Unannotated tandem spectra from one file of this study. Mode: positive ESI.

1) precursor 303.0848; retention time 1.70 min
strong (>30%): 303.0858

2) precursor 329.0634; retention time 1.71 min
strong (>30%): 329.0635

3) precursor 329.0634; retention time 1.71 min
strong (>30%): 329.0636
medium (5-30%): 73.0096
weak (<5%): 50.9104 105.0869 103.9009 141.1460 70.0357

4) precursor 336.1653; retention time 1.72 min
strong (>30%): 336.1653

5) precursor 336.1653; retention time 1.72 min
strong (>30%): 129.0550 336.1653 279.8536 313.2041 255.0671

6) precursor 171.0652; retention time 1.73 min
strong (>30%): 171.0652

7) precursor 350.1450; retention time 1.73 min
strong (>30%): 350.1449

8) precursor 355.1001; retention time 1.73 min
strong (>30%): 355.1001

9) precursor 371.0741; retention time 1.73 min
strong (>30%): 371.0741

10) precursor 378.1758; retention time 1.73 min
strong (>30%): 378.1758

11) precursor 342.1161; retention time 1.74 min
strong (>30%): 342.1161

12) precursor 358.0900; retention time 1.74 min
strong (>30%): 358.0900

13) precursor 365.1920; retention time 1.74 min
strong (>30%): 365.1919

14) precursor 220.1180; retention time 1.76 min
strong (>30%): 220.1180

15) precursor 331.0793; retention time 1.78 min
strong (>30%): 331.0791
weak (<5%): 329.0782

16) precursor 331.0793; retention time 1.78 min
strong (>30%): 331.0789
medium (5-30%): 184.1288 178.1786
weak (<5%): 224.1520 79.9472 64.0816

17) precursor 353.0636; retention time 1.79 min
strong (>30%): 353.0637
weak (<5%): 351.0686

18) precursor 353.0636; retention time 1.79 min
strong (>30%): 353.0608
medium (5-30%): 196.1413 282.8127 114.9306

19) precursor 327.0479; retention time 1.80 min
strong (>30%): 327.0478
medium (5-30%): 325.0526

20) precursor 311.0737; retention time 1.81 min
strong (>30%): 311.0738

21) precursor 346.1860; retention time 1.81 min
strong (>30%): 346.1861

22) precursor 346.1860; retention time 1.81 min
strong (>30%): 283.0150 122.8996 57.8987 300.8400 61.9573 154.0439 136.8200

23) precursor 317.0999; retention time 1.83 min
strong (>30%): 317.0998
medium (5-30%): 315.1053

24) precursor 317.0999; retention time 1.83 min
strong (>30%): 317.0995
medium (5-30%): 72.9418
weak (<5%): 250.7819 189.1026 59.9466

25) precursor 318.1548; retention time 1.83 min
strong (>30%): 318.1548

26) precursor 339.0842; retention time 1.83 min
strong (>30%): 339.0841
weak (<5%): 337.0891

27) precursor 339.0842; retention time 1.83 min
strong (>30%): 339.0826
medium (5-30%): 74.1522 96.8382 96.8331 108.8410 85.6983 140.7206 80.3574 229.7290 238.0274 85.2168

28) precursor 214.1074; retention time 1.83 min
strong (>30%): 214.1074
medium (5-30%): 212.1130

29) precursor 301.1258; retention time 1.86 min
strong (>30%): 301.1258

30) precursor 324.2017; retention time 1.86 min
strong (>30%): 324.2017

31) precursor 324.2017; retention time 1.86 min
strong (>30%): 81.0706 99.0814 72.9057 54.9173

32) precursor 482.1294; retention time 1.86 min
strong (>30%): 482.1294

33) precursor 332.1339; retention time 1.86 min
strong (>30%): 332.1340

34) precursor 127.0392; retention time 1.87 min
strong (>30%): 127.0391
weak (<5%): 123.0443

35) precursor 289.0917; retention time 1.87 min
strong (>30%): 289.0918

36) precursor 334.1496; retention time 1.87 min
strong (>30%): 334.1496

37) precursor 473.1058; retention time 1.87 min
strong (>30%): 473.1057

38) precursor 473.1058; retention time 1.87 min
strong (>30%): 473.1060
weak (<5%): 167.1197 50.0606 53.9201

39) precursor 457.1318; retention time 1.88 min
strong (>30%): 457.1319

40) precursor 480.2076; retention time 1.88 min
strong (>30%): 480.2076
